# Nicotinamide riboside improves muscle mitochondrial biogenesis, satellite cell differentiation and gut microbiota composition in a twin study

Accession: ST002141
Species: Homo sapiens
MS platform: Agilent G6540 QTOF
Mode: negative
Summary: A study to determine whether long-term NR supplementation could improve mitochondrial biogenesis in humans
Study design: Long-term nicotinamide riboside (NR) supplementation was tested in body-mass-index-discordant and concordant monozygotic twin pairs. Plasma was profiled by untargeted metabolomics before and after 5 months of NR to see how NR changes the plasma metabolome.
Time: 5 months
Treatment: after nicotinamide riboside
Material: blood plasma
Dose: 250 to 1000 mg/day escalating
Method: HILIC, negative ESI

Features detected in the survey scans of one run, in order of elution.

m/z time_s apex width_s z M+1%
376.994 411 1.0e3 6 - -
430.995 411 8.3e2 22 - -
440.996 411 1.1e3 13 - -
268.990 411 1.0e3 4 - -
376.986 412 9.7e2 6 - -
463.002 412 8.8e2 4 - -
466.998 412 9.0e2 5 - -
540.999 412 8.2e2 5 - -
518.999 412 8.1e2 8 - -
537.000 413 9.0e2 13 - -
318.987 414 9.3e2 3 - -
384.991 414 8.7e2 10 - -
390.998 414 1.0e3 18 - -
470.990 414 9.9e2 4 - -
456.994 414 9.4e2 9 - -
344.986 414 9.1e2 10 - -
528.997 414 8.4e2 7 - -
384.998 414 8.3e2 5 - -
506.994 414 8.2e2 12 - -
522.999 415 1.2e3 28 - -
356.995 415 1.1e3 14 - -
469.001 415 9.2e2 11 - -
555.003 415 8.6e2 4 - -
494.993 415 8.3e2 7 - -
438.990 415 8.2e2 5 - -
368.996 416 1.1e3 8 - -
496.998 416 1.0e3 12 - -
316.989 416 8.8e2 6 - -
554.993 416 8.6e2 14 - -
420.997 416 9.1e2 15 - -
406.992 416 8.5e2 15 - -
383.000 416 8.5e2 9 - -
474.996 416 8.3e2 21 - -
490.995 416 8.0e2 29 - -
222.050 417 1.3e3 4 - -
516.997 417 1.1e3 15 - -
401.000 417 1.0e3 10 - -
331.114 417 9.8e2 3 - -
428.998 417 9.0e2 3 - -
286.996 417 8.4e2 4 - -
590.993 417 8.2e2 19 - -
390.996 417 8.5e2 13 - -
687.004 417 8.1e2 19 - -
113.988 417 8.0e2 32 - -
402.997 418 9.1e2 6 - -
386.991 418 9.0e2 15 - -
502.996 419 8.9e2 17 - -
524.990 419 8.1e2 6 - -
341.002 419 9.5e2 24 - -
436.994 419 9.5e2 10 - -
525.001 419 8.9e2 6 - -
416.996 419 8.7e2 10 - -
464.999 419 8.6e2 39 - -
244.988 420 1.1e3 23 - -
582.998 420 8.6e2 37 - -
454.994 420 9.8e2 13 - -
470.995 421 8.4e2 5 - -
324.995 422 1.0e3 4 - -
577.000 422 9.8e2 18 - -
418.994 422 8.8e2 17 - -
538.996 422 8.0e2 18 - -
318.984 422 1.1e3 15 - -
374.991 422 1.1e3 33 - -
332.999 422 9.4e2 6 - -
302.991 423 9.7e2 20 - -
458.996 423 9.4e2 5 - -
549.002 423 8.7e2 10 - -
226.996 423 8.7e2 6 - -
491.000 424 1.1e3 5 - -
391.002 424 9.2e2 8 - -
458.991 424 9.1e2 20 - -
336.992 425 9.7e2 28 - -
326.990 425 1.2e3 54 - -
389.002 425 1.1e3 17 - -
482.995 425 1.0e3 8 - -
537.001 425 9.0e2 9 - -
520.995 425 8.8e2 21 - -
667.002 425 8.8e2 17 - -
504.993 425 8.6e2 6 - -
586.998 425 8.6e2 17 - -
406.994 425 8.3e2 12 - -
468.993 425 8.3e2 27 - -
324.992 426 1.1e3 32 - -
338.997 426 9.5e2 10 - -
186.104 426 9.5e2 23 - -
396.995 427 8.8e2 18 - -
452.997 427 1.1e3 19 - -
495.001 427 9.7e2 12 - -
456.998 427 8.4e2 10 - -
466.999 428 9.0e2 19 - -
528.999 428 8.6e2 11 - -
408.996 428 1.0e3 15 - -
540.995 428 8.4e2 21 - -
376.991 428 8.3e2 22 - -
388.997 428 8.1e2 6 - -
741.001 429 8.0e2 3 - -
432.996 430 9.6e2 27 - -
450.996 430 1.1e3 15 - -
472.999 430 9.7e2 21 - -
711.005 430 8.9e2 24 - -
340.999 430 8.6e2 8 - -
426.985 430 8.2e2 6 - -
300.991 430 8.1e2 16 - -
456.992 431 8.3e2 11 - -
354.994 431 9.3e2 28 - -
483.001 431 8.6e2 18 - -
581.003 431 8.3e2 18 - -
350.997 431 8.1e2 6 - -
415.003 431 8.0e2 3 - -
296.997 432 9.0e2 28 - -
342.988 432 8.8e2 8 - -
113.989 432 8.6e2 4 - -
535.002 432 8.0e2 12 - -
598.998 433 8.5e2 6 - -
465.001 434 8.9e2 6 - -
518.999 434 8.8e2 14 - -
819.013 434 8.3e2 6 - -
402.993 434 8.1e2 15 - -
418.997 434 8.7e2 9 - -
633.003 434 8.1e2 15 - -
533.000 435 8.6e2 31 - -
474.996 435 8.4e2 12 - -
360.998 435 8.3e2 11 - -
408.990 436 1.1e3 11 - -
356.996 436 1.1e3 7 - -
420.998 436 1.1e3 37 - -
504.999 436 8.1e2 50 - -
422.998 437 9.2e2 21 - -
406.993 437 8.7e2 7 - -
600.996 437 8.7e2 21 - -
366.993 437 8.3e2 6 - -
603.008 437 8.0e2 7 - -
318.987 438 1.1e3 26 - -
344.989 438 9.5e2 6 - -
438.998 438 9.4e2 32 - -
534.996 438 8.6e2 4 - -
472.994 438 8.4e2 6 - -
552.996 438 1.0e3 16 - -
564.999 438 8.7e2 15 - -
226.992 438 8.1e2 16 - -
543.001 439 8.4e2 5 - -
424.988 439 8.6e2 6 - -
498.998 440 8.9e2 26 - -
737.003 440 8.1e2 48 - -
434.997 441 1.0e3 38 - -
356.993 441 9.6e2 6 - -
368.992 441 8.8e2 12 - -
338.999 441 8.0e2 18 - -
268.987 442 1.2e3 20 - -
497.002 442 1.1e3 4 - -
376.988 442 1.2e3 24 - -
566.999 443 9.5e2 35 - -
344.986 443 9.1e2 7 - -
473.002 443 8.6e2 4 - -
226.996 443 8.4e2 5 - -
298.995 443 8.0e2 12 - -
350.994 444 8.4e2 9 - -
464.993 444 8.6e2 10 - -
284.997 444 8.5e2 13 - -
631.000 445 1.0e3 18 - -
390.997 445 1.1e3 16 - -
692.998 445 9.1e2 10 - -
406.995 445 8.7e2 7 - -
346.995 445 8.7e2 28 - -
244.985 446 9.3e2 6 - -
514.996 446 9.0e2 7 - -
418.992 447 9.8e2 20 - -
516.998 447 9.1e2 32 - -
472.995 447 8.4e2 10 - -
470.994 447 8.2e2 31 - -
468.996 448 9.8e2 4 - -
482.995 448 8.4e2 65 - -
582.996 448 8.0e2 8 - -
545.002 449 9.6e2 3 - -
382.995 449 8.5e2 15 - -
391.002 449 1.0e3 4 - -
306.999 450 8.7e2 28 - -
434.995 450 8.2e2 4 - -
504.998 450 8.2e2 10 - -
352.995 451 8.5e2 5 - -
536.999 452 9.2e2 58 - -
343.997 452 9.0e2 8 - -
132.868 452 8.1e2 6 - -
134.865 453 1.0e3 5 - -
160.842 453 8.7e2 10 - -
578.991 453 8.5e2 5 - -
272.959 453 1.0e3 2 - -
246.960 453 8.3e2 4 - -
162.839 455 1.1e3 7 - -
416.999 456 9.6e2 20 - -
556.999 457 8.2e2 19 - -
364.999 458 8.2e2 10 - -
350.994 458 9.2e2 13 - -
533.000 458 8.9e2 8 - -
604.995 458 8.4e2 12 - -
544.992 459 8.1e2 9 - -
368.987 460 9.7e2 9 - -
394.990 460 9.0e2 9 - -
458.991 460 8.3e2 34 - -
390.995 461 8.9e2 7 - -
